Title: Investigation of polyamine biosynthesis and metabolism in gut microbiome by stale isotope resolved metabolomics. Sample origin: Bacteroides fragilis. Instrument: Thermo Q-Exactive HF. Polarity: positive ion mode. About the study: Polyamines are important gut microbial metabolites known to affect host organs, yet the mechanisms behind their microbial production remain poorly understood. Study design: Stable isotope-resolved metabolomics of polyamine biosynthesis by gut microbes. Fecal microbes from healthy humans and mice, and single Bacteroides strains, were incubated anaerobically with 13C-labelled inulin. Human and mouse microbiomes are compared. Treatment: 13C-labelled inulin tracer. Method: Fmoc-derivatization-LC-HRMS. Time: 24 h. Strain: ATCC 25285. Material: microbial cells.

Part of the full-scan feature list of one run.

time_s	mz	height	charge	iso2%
649	113.9640	3.4e6	-	-
649	85.0766	1.5e6	-	-
649	83.0610	1.1e6	-	-
650	249.1850	1.1e6	1	-
650	479.1495	9.8e5	1	-
650	225.2214	9.4e5	1	-
651	144.9822	7.0e6	-	-
651	182.9853	1.3e6	-	-
652	670.2677	8.0e5	1	-
653	110.0204	5.1e6	-	-
653	654.2938	2.9e6	1	13
653	585.2361	2.3e6	1	-
654	301.1042	2.4e6	2	-
655	399.6354	2.4e6	2	-
656	118.0653	2.4e6	-	-
656	315.1015	1.7e6	2	-
658	632.3118	6.8e6	1	-
658	782.2979	4.7e6	1	21
658	798.2719	1.2e6	1	30
658	350.1729	1.0e6	-	-
658	110.0716	8.2e5	-	-
658	83.0610	1.4e6	-	-
659	433.1776	2.7e6	1	29
659	369.1809	2.7e6	1	-
659	455.1598	2.0e6	1	-
659	571.2138	8.8e5	2	-
659	304.8737	8.8e5	-	-
659	471.1335	8.2e5	-	-
659	521.2073	3.1e6	1	-
659	613.2308	1.8e6	1	-
659	634.3181	1.1e6	-	-
659	777.3378	9.9e5	-	-
659	295.2269	9.0e5	-	-
660	200.5647	5.9e6	2	-
660	376.1519	2.5e6	1	-
660	618.2962	1.8e6	1	-
660	622.2338	1.4e6	1	-
660	703.3160	1.1e6	-	-
660	314.3054	1.0e6	-	-
660	389.1835	8.3e5	-	-
661	543.7049	1.7e6	2	-
661	361.1911	1.2e6	-	-
661	608.2760	1.1e6	1	-
661	444.0894	1.0e6	1	-
661	389.2226	9.9e5	1	-
661	406.7115	8.0e5	-	-
661	83.0610	2.3e6	-	-
661	384.1182	8.5e5	-	-
662	103.0546	8.1e6	-	-
662	484.4725	1.8e6	1	-
662	392.3135	1.2e6	-	-
662	79.0549	1.0e6	-	-
663	363.1379	7.2e6	2	-
663	534.7167	3.8e6	2	-
663	706.2950	2.6e6	2	-
663	122.0967	2.5e6	-	-
663	542.7026	2.5e6	2	-
663	220.0588	1.7e6	-	-
663	371.1242	1.7e6	-	-
663	146.0965	1.5e6	-	-
663	200.0473	1.3e6	-	-
663	397.2009	1.1e6	-	-
663	76.3677	9.3e5	-	-
663	414.2275	9.3e5	-	-
663	281.2476	9.2e5	-	-
663	578.7916	8.4e5	-	-
663	714.2814	2.0e6	2	-
663	698.8076	1.1e6	2	-
663	878.3757	9.5e5	2	-
663	658.7600	8.2e5	-	-
664	413.3010	2.3e6	1	-
664	191.5595	8.2e5	-	-
664	364.1413	1.2e6	-	-
664	578.2899	9.5e5	1	-
664	563.1628	9.0e5	-	-
664	370.3318	8.4e5	1	-
665	428.1171	1.2e6	-	-
665	698.3054	9.1e5	-	-
665	104.0580	8.5e5	-	-
666	372.3473	1.7e6	-	-
666	326.2689	1.3e6	1	-
666	195.0806	1.1e6	-	-
667	118.0654	8.4e6	-	-
667	394.3294	1.5e6	-	-
667	304.8745	9.6e5	-	-
668	163.0754	6.1e6	-	-
668	199.5456	4.2e6	-	-
668	365.1360	2.7e6	-	-
668	330.2638	1.3e6	-	-
669	277.1799	8.4e5	1	-
670	124.0871	1.1e6	-	-
670	110.0716	1.0e6	-	-
670	118.0865	5.9e6	-	-
670	83.0610	1.7e6	-	-
671	547.2592	1.3e6	1	-
671	343.1543	1.1e6	-	-
671	569.2411	8.7e5	1	-
672	182.1540	8.6e5	-	-
672	118.0865	6.5e6	1	-
672	296.1646	3.4e6	1	-
672	132.1020	3.1e6	-	-
673	729.3105	2.2e6	1	-
673	769.3028	1.5e6	1	21
673	747.3211	1.0e6	1	23
674	106.0736	3.1e6	-	-
674	102.0343	2.9e6	-	-
674	179.0820	1.6e6	-	-
675	401.3011	6.3e6	1	11
675	110.0204	4.0e6	-	-
675	111.0395	3.1e6	-	-
675	298.2741	1.1e6	1	-
676	85.0766	2.6e6	-	-
677	124.0871	1.3e6	-	-
677	251.1643	3.2e6	1	26
678	215.5938	2.2e6	-	-
679	310.1801	5.2e6	1	-
679	204.0859	1.6e6	2	-
679	493.1283	1.5e6	1	-
679	346.1458	1.1e6	2	-
679	203.0667	8.5e5	2	-
680	85.0766	2.9e6	-	-
680	83.0610	1.8e6	-	-
681	111.0205	2.4e6	-	-
682	165.0700	2.3e6	1	-
682	561.2384	1.2e6	1	-
682	332.1621	1.0e6	-	-
682	371.1013	9.2e5	1	21
684	114.0916	1.9e6	-	-
684	270.2428	9.3e5	1	18
684	149.0234	5.9e6	-	-
684	558.2296	1.0e6	-	-
684	279.2318	8.7e5	-	-
685	121.0650	7.0e6	-	-
685	354.1699	2.2e6	1	-
685	176.0918	1.6e6	-	-
685	388.1542	1.4e6	-	-
685	86.0970	1.1e6	-	-
686	333.2909	2.0e6	1	27
686	315.2804	1.8e6	-	-
687	331.2842	6.3e6	1	-
687	313.2736	5.8e6	1	-
687	475.3266	1.8e6	1	-
687	515.3186	1.2e6	1	-
687	239.2369	8.2e5	1	-
687	510.3645	1.7e6	1	27
687	416.3201	1.3e6	-	-
687	266.2478	9.7e5	-	-
688	445.3273	8.8e5	-	-
688	121.0650	7.1e6	1	-
688	427.1652	6.5e6	1	5
688	182.0813	4.8e6	1	-
688	120.0810	3.3e6	-	-
688	360.1593	2.2e6	-	-
688	358.3677	1.1e6	-	-
689	361.2219	6.9e6	1	4
689	326.1965	5.7e6	1	7
689	415.3166	5.3e6	-	-
689	383.2039	4.8e6	1	-
689	285.1699	3.2e6	1	-
689	214.2165	1.6e6	-	-
689	259.1539	1.1e6	1	-
689	605.2645	1.1e6	1	-
689	399.1779	9.7e5	1	-
689	378.2486	9.4e5	1	-
689	211.0752	9.1e5	-	-
690	303.1805	6.5e6	1	8
690	341.2839	2.2e6	1	-
690	149.0148	1.3e6	-	-
690	323.2731	8.8e5	1	-
690	132.1020	6.9e6	-	-
690	296.2584	4.0e6	1	22
690	92.0374	1.3e6	-	-
691	308.1643	7.8e6	1	3
691	85.0766	2.9e6	-	-
692	556.5295	1.3e6	-	-
692	379.0836	9.5e5	1	-
692	324.2168	9.0e5	-	-
692	317.1147	4.7e6	1	6
692	307.1378	2.1e6	2	-
692	579.2925	1.7e6	1	-
692	429.2196	1.6e6	2	-
692	167.0339	1.0e6	-	-
692	302.0699	9.9e5	-	-
693	437.2083	5.8e6	2	-
693	121.0286	4.4e6	1	-
693	445.1946	3.5e6	2	-
693	318.6457	1.9e6	2	-
693	304.8737	1.1e6	-	-
693	258.0406	9.4e5	-	-
693	316.1240	8.2e5	-	-
694	190.0499	4.6e6	1	-
694	306.1186	4.2e6	2	-
694	352.3393	4.0e6	1	-
694	105.0702	3.7e6	-	-
694	209.0885	3.2e6	2	-
694	612.4831	2.3e6	1	-
694	446.1955	1.8e6	2	-
694	286.2739	1.4e6	-	-
694	320.0806	9.8e5	-	-
694	212.1434	5.7e6	1	-
694	120.0810	2.6e6	-	-
694	208.0694	1.6e6	2	-
694	327.6321	9.7e5	2	-
695	368.1279	8.9e5	1	-
696	132.1020	3.4e6	-	-
696	83.0609	1.9e6	-	-
697	205.1951	4.1e6	1	22
697	251.1641	1.4e6	-	-
697	121.0650	3.6e6	-	-
697	115.0868	3.6e6	-	-
697	433.1613	1.3e6	2	-
697	297.2423	1.0e6	1	-
699	98.0604	3.7e6	-	-
699	324.3259	2.5e6	1	-
699	304.8686	8.5e5	-	-
700	425.1743	1.4e6	2	-
700	336.3260	9.2e5	-	-
700	124.0871	4.1e6	-	-
700	110.0716	1.4e6	-	-
700	211.0753	1.3e6	-	-
701	540.4259	2.0e6	1	-
701	339.1611	1.1e6	-	-
702	111.0394	2.6e6	-	-
702	576.2862	1.9e6	1	-
702	286.6004	1.9e6	-	-
702	382.3313	1.7e6	-	-
702	313.1816	1.1e6	-	-
702	536.8274	8.4e5	-	-
702	98.0605	7.1e6	-	-
702	561.2041	9.5e5	2	-
703	571.1991	8.0e6	1	10
703	818.3345	3.6e6	2	-
703	551.2729	3.3e6	1	-
703	133.3112	1.5e6	-	-
703	294.5865	1.1e6	2	-
703	843.5479	9.3e5	1	-
703	228.2322	8.2e6	1	-
703	99.5315	2.4e6	-	-
703	552.2173	1.7e6	2	-
703	560.2034	1.5e6	-	-
703	578.3005	1.4e6	-	-
703	181.0922	1.3e6	-	-
704	826.3207	1.6e6	2	-
704	133.3079	1.6e6	-	-
705	97.0764	9.4e5	-	-
706	286.0987	4.7e6	-	-
706	110.0203	3.9e6	-	-
706	294.0848	1.5e6	-	-
707	85.0766	6.0e6	-	-
707	124.0871	5.2e6	-	-
707	83.0609	4.0e6	-	-
707	110.0716	2.1e6	-	-
707	101.0795	1.4e6	-	-
707	560.7040	1.4e6	-	-
707	101.0715	1.3e6	-	-
708	409.0846	1.5e6	-	-
708	304.8734	1.4e6	-	-
708	284.2665	9.4e5	-	-
709	411.0845	9.4e5	-	-
709	285.2697	8.9e5	-	-
709	146.9803	2.3e6	-	-
709	265.2526	1.9e6	1	27
710	283.2630	4.3e6	-	-
710	135.0805	1.8e6	-	-
710	124.0871	1.7e6	-	-
711	85.0766	3.1e6	-	-
711	83.0609	2.6e6	-	-
711	153.0910	2.1e6	-	-
711	109.1015	1.5e6	-	-
711	118.0653	9.8e5	-	-
711	280.2634	9.0e5	-	-
711	257.1932	8.9e5	-	-
712	170.1175	7.1e6	1	-
712	554.4411	3.4e6	1	8
712	353.3425	8.8e5	-	-
712	110.0716	1.8e6	-	-
712	351.3002	8.0e5	-	-
713	172.1332	3.6e6	-	-
713	344.2794	6.0e6	1	16
713	188.1281	8.2e5	-	-
714	129.1022	2.1e6	-	-
715	115.0868	6.2e6	-	-
715	299.2579	3.2e6	1	-
715	328.2633	2.9e6	1	-
715	281.2474	9.2e5	-	-
716	144.9822	5.0e6	1	-
716	524.3364	8.5e5	1	-
717	86.0969	1.2e6	-	-
718	124.0870	5.7e6	-	-
718	83.0609	2.9e6	-	-
718	548.2226	1.4e6	-	-
718	610.2366	1.1e6	1	-
718	301.5944	8.1e5	-	-
719	590.3017	4.6e6	1	-
719	631.3273	2.6e6	1	-
719	548.2119	1.7e6	-	-
719	604.3169	1.3e6	-	-
719	839.3584	1.2e6	2	-
719	112.0872	9.8e5	-	-
719	97.0765	8.6e5	-	-
720	173.0921	4.7e6	1	-
720	592.3164	3.7e6	1	-
720	112.0759	2.7e6	-	-
720	565.2885	1.9e6	-	-
720	136.8151	1.7e6	-	-
720	136.8116	1.6e6	-	-
720	847.3448	1.5e6	2	-
720	575.2185	1.2e6	1	-
720	543.5720	1.1e6	-	-
720	550.9828	1.1e6	-	-
720	649.3391	1.0e6	-	-
720	605.3130	8.8e5	-	-
720	85.0766	3.6e6	-	-
720	293.1066	3.3e6	2	-
720	547.9892	9.6e5	3	-
722	195.0805	9.2e5	-	-
723	326.1944	8.2e6	1	-
723	547.2083	4.0e6	-	-
723	301.0925	1.9e6	-	-
723	423.0994	1.3e6	1	-
723	857.5652	1.3e6	1	-
723	848.8463	9.7e5	2	-
723	547.1798	9.1e5	-	-
723	547.3504	8.6e5	-	-
723	86.0970	1.9e6	-	-
723	574.2199	1.5e6	2	-
724	540.4252	2.2e6	-	-
724	358.3677	1.9e6	-	-
724	188.1281	1.8e6	1	-
724	132.1020	1.7e6	-	-
724	427.1648	1.3e6	-	-
724	182.0812	1.3e6	-	-
724	120.0810	1.2e6	-	-
724	569.4613	9.5e5	-	-
724	578.2997	8.6e5	-	-
724	360.1592	8.2e5	-	-
725	450.4304	1.6e6	1	-
726	564.2854	4.5e6	-	-
726	172.1332	3.7e6	-	-
726	547.2192	2.8e6	-	-
726	292.2634	8.7e5	-	-
726	254.2478	1.1e6	-	-
727	547.1940	1.2e6	-	-
727	285.2422	8.3e5	-	-
728	585.2147	6.0e6	-	-
728	328.2846	2.0e6	1	-
728	526.5191	1.8e6	1	-
728	304.8706	1.7e6	-	-
728	411.3108	8.4e5	-	-
729	586.2176	2.2e6	-	-
730	299.2581	4.5e6	1	14
732	423.3619	7.4e6	1	6
732	278.2478	2.1e6	-	-
732	571.2479	2.0e6	-	-
732	314.2689	1.3e6	1	-
732	87.0922	1.2e6	-	-
732	387.1379	2.4e6	1	-
733	124.0871	4.3e6	-	-
734	81.0453	1.1e6	-	-
735	85.0766	6.2e6	1	-
735	83.0609	4.6e6	-	-
735	110.0716	2.2e6	-	-
735	97.0765	1.6e6	-	-
735	112.0872	1.4e6	-	-
735	312.2807	1.4e6	1	-
735	126.1027	1.2e6	-	-
735	101.0714	1.2e6	-	-
735	300.2897	1.2e6	-	-
735	128.1184	9.9e5	-	-
737	279.1954	7.9e6	1	-
737	361.2219	7.7e6	1	3
737	441.1885	7.3e6	1	-
737	273.0968	4.7e6	1	-
737	326.2689	3.2e6	1	13
737	281.2022	2.9e6	1	-
737	259.1540	2.7e6	1	-
737	139.0026	2.1e6	-	-
737	827.4394	2.1e6	-	-
737	185.0809	1.8e6	1	-
737	213.0757	1.8e6	-	-
737	269.1384	1.4e6	1	-
737	157.0132	1.4e6	-	-
737	281.2480	1.4e6	1	-
737	111.0080	1.3e6	-	-
737	129.0184	1.1e6	-	-
737	584.5602	1.0e6	-	-
737	327.3002	8.8e5	-	-
738	217.0343	1.9e6	1	-
738	304.8747	8.2e5	-	-
739	828.4430	8.5e5	1	-
740	448.2904	3.5e6	1	-
740	352.2846	1.4e6	1	13
740	403.1331	1.2e6	1	-
740	427.2204	1.1e6	-	-
740	265.1587	1.0e6	-	-
740	255.2318	3.7e6	-	-
740	111.0920	2.1e6	-	-
740	237.2213	2.0e6	1	20
740	122.0715	1.8e6	-	-
740	126.1028	1.8e6	-	-
